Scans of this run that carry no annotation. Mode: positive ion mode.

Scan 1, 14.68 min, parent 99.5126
m_z <- c(79.0021, 87.0048, 88.0046, 89.0041, 92.9482, 96.0111, 96.9120, 97.0098, 98.0067)
abundance <- c(4, 6, 38, 9, 4, 5, 3, 100, 26)

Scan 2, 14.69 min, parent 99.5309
m_z <- c(87.0048, 88.0038, 88.0223, 96.0084, 96.9860, 97.0099, 98.0061)
abundance <- c(4, 36, 11, 36, 3, 100, 31)

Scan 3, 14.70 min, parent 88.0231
m_z <- c(77.9996, 86.0098)
abundance <- c(100, 81)

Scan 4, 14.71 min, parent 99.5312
m_z <- c(77.9992, 79.0148, 86.9776, 87.0046, 88.0038, 88.0245, 89.0031, 90.9494, 94.9090, 95.9855, 96.0095, 96.9306, 97.0095, 97.0271, 98.0073)
abundance <- c(6, 6, 6, 60, 38, 26, 15, 7, 5, 5, 100, 5, 93, 18, 17)

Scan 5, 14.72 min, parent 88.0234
m_z <- c(77.9982, 86.0056)
abundance <- c(100, 40)

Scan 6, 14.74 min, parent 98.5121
m_z <- c(77.9997, 86.0091, 87.0044, 88.0190, 89.0094, 90.9469, 94.8605, 95.9685, 96.0085, 97.0096)
abundance <- c(9, 6, 72, 4, 3, 6, 5, 3, 100, 19)

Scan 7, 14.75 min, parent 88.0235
m_z <- c(77.9982, 82.9952, 86.0056)
abundance <- c(51, 17, 100)

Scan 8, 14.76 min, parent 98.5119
m_z <- c(86.0053, 87.0041, 88.0033, 90.9471, 95.0130, 96.0093)
abundance <- c(3, 95, 7, 4, 5, 100)

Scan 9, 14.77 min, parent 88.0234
m_z <- c(77.9640, 77.9968, 85.9775, 86.0070)
abundance <- c(13, 8, 11, 100)

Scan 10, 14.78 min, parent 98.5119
m_z <- c(77.9999, 87.0041, 90.9483, 95.0161, 96.0090, 97.0110)
abundance <- c(11, 90, 4, 5, 100, 6)

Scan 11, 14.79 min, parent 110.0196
m_z <- c(78.0000, 87.0042, 90.9472, 96.0093, 98.0152, 99.0128, 99.9470, 105.0149, 106.0164, 110.0197)
abundance <- c(6, 100, 3, 78, 6, 23, 5, 11, 3, 14)

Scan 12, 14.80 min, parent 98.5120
m_z <- c(77.9994, 86.0058, 87.0039, 90.9474, 96.0093)
abundance <- c(5, 6, 100, 4, 85)

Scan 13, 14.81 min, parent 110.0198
m_z <- c(77.9990, 86.0066, 87.0043, 90.9473, 95.0122, 96.0094, 98.0138, 99.0128, 105.0142, 110.0206)
abundance <- c(10, 5, 100, 3, 5, 82, 5, 22, 10, 10)

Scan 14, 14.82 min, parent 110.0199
m_z <- c(77.9990, 86.0059, 87.0044, 95.0116, 96.0094, 97.0100, 98.0144, 99.0130, 105.0141, 108.0180, 110.0198)
abundance <- c(8, 7, 100, 5, 87, 4, 8, 29, 11, 4, 16)

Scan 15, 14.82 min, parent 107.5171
m_z <- c(76.9936, 86.0074, 88.9532, 90.9493, 95.0112, 96.0087, 97.0070, 98.0126, 104.0150)
abundance <- c(14, 50, 10, 10, 100, 48, 9, 16, 13)

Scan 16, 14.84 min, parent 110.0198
m_z <- c(77.9992, 86.0073, 87.0043, 95.0120, 96.0096, 98.0140, 99.0127, 105.0144, 110.0197)
abundance <- c(5, 5, 100, 4, 83, 6, 24, 7, 9)

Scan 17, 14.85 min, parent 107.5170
m_z <- c(77.0068, 86.0058, 87.0077, 88.9530, 93.0219, 95.0104, 97.0240, 97.9587, 98.0132, 98.9364, 104.0168, 105.0148, 105.0256, 106.0166)
abundance <- c(20, 100, 26, 8, 17, 57, 14, 11, 22, 14, 18, 14, 13, 11)

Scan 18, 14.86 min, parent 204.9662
m_z <- c(114.9695, 116.9693, 128.9484, 131.9770, 139.9848, 142.0083, 146.9666, 147.0172, 148.1285, 158.0008, 160.0156, 160.1717, 163.0182, 169.0195, 170.0373, 172.0252, 178.0269, 181.0128, 181.9529, 183.0322, 184.0479, 185.0621, 189.0564, 191.0670, 191.9991, 192.0382, 193.0427, 194.9416, 195.0512, 204.9655)
abundance <- c(9, 9, 23, 15, 8, 9, 8, 11, 6, 13, 52, 8, 7, 14, 13, 57, 6, 9, 12, 19, 14, 29, 11, 6, 10, 100, 12, 8, 6, 13)

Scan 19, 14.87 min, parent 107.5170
m_z <- c(86.0059, 86.0845, 87.0033, 88.9543, 92.0161, 95.0112, 96.0126, 98.0179, 98.9582, 99.0112, 104.0147, 104.0339, 105.0150)
abundance <- c(100, 7, 39, 12, 8, 44, 7, 10, 8, 12, 10, 20, 11)

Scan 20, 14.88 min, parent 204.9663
m_z <- c(80.8767, 108.9554, 114.9708, 117.9934, 118.9711, 128.9475, 131.9780, 139.9883, 143.1235, 146.0016, 146.9614, 149.9846, 152.8731, 160.0166, 160.0502, 169.0204, 172.0043, 172.0250, 175.0377, 176.9755, 177.8126, 178.0211, 181.9483, 182.9689, 182.9903, 183.0356, 184.1149, 185.0588, 186.0611, 187.0362, 187.0667, 189.0534, 190.0372, 191.0478, 192.0374, 194.0546)
abundance <- c(7, 6, 15, 7, 5, 13, 10, 6, 5, 6, 10, 6, 8, 48, 9, 8, 6, 61, 16, 10, 6, 6, 17, 7, 10, 10, 6, 39, 10, 6, 5, 11, 9, 6, 100, 6)

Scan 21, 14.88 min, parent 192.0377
m_z <- c(107.9225, 110.0068, 114.9716, 125.0025, 128.9509, 129.0680, 141.0788, 142.9788, 143.9670, 147.0319, 151.1358, 158.0831, 159.0211, 160.0144, 161.8713, 163.0477, 165.9980, 167.9620, 168.9230, 168.9530, 169.9807, 170.0404, 170.9700, 171.0725, 171.9763, 172.0235, 176.0320, 180.0409, 181.0370, 185.0573, 186.9378, 192.0359)
abundance <- c(22, 27, 27, 61, 23, 34, 36, 26, 22, 30, 35, 35, 38, 40, 30, 28, 31, 58, 23, 23, 22, 34, 39, 26, 31, 27, 22, 54, 100, 62, 58, 71)

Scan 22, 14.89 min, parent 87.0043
m_z <- c(86.0052, 86.9507, 87.0046)
abundance <- c(50, 6, 100)

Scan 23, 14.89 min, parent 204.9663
m_z <- c(108.9560, 114.9562, 114.9717, 116.9712, 119.0865, 126.9676, 128.9489, 135.0111, 135.1178, 135.9450, 139.9878, 147.0428, 151.0124, 158.0063, 159.0083, 160.0164, 167.1807, 169.0249, 170.0233, 172.0264, 175.0379, 180.9680, 181.9519, 183.0366, 185.0587, 188.0392, 189.0522, 191.9542, 192.0378, 194.0359, 201.0496, 202.0616)
abundance <- c(6, 6, 5, 5, 4, 6, 8, 6, 4, 6, 4, 4, 4, 4, 4, 39, 4, 9, 4, 29, 13, 4, 8, 16, 15, 4, 6, 4, 100, 4, 4, 4)

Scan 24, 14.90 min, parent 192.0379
m_z <- c(100.9407, 100.9694, 107.0462, 114.9710, 123.9456, 128.9529, 131.9780, 133.9662, 136.9777, 139.9790, 140.0025, 146.9630, 147.9562, 149.0804, 149.1039, 151.0323, 154.9774, 155.0241, 160.0183, 160.9819, 167.9556, 168.9216, 168.9777, 171.0947, 172.0243, 173.0139, 173.2038, 175.0384, 178.1183, 183.0305, 185.0596, 188.8022, 189.0559, 189.0811, 190.0324, 192.0382)
abundance <- c(27, 31, 31, 42, 30, 46, 28, 26, 26, 25, 32, 53, 30, 25, 56, 25, 26, 24, 98, 24, 32, 36, 39, 28, 72, 28, 28, 41, 34, 48, 38, 38, 46, 40, 24, 100)

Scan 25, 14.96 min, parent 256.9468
m_z <- c(98.0469, 105.0738, 128.0582, 145.0760, 146.0331, 150.9145, 158.0789, 159.0441, 162.0317, 169.0654, 169.9336, 173.0613, 177.0523, 178.9220, 184.0513, 185.9836, 187.0421, 189.0568, 194.0023, 201.0539, 203.9385, 204.9528, 205.0485, 213.0581, 213.9181, 215.0705, 217.0501, 229.0473, 231.9310, 233.9341, 234.9491, 236.9380, 243.0622, 244.0651, 244.0991, 251.8911)
abundance <- c(23, 24, 25, 18, 30, 18, 20, 21, 36, 18, 22, 47, 67, 21, 27, 20, 35, 55, 23, 100, 23, 31, 52, 19, 73, 21, 27, 34, 96, 21, 23, 36, 43, 36, 22, 19)

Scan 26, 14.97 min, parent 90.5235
m_z <- c(86.5072, 87.0033, 87.9488, 88.5074)
abundance <- c(20, 100, 15, 24)

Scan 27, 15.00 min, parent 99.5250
m_z <- c(78.0006, 86.0069, 87.0046, 88.0051, 90.9473, 96.0092, 97.0105)
abundance <- c(7, 4, 100, 3, 6, 39, 6)

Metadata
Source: Citrus sinensis
Mass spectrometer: maXis 4G
Preparation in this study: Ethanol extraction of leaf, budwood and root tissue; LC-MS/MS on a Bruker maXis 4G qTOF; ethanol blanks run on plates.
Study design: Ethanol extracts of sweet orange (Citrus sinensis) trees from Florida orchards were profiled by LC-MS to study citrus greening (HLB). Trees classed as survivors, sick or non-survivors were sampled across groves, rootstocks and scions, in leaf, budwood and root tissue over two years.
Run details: extract: ethanol; health: Survivor; setting: orchard grove; material: Roots; genotype: rootstock Sour Orange; disease rating: 1.5; strain: Parson Brown scion
Study: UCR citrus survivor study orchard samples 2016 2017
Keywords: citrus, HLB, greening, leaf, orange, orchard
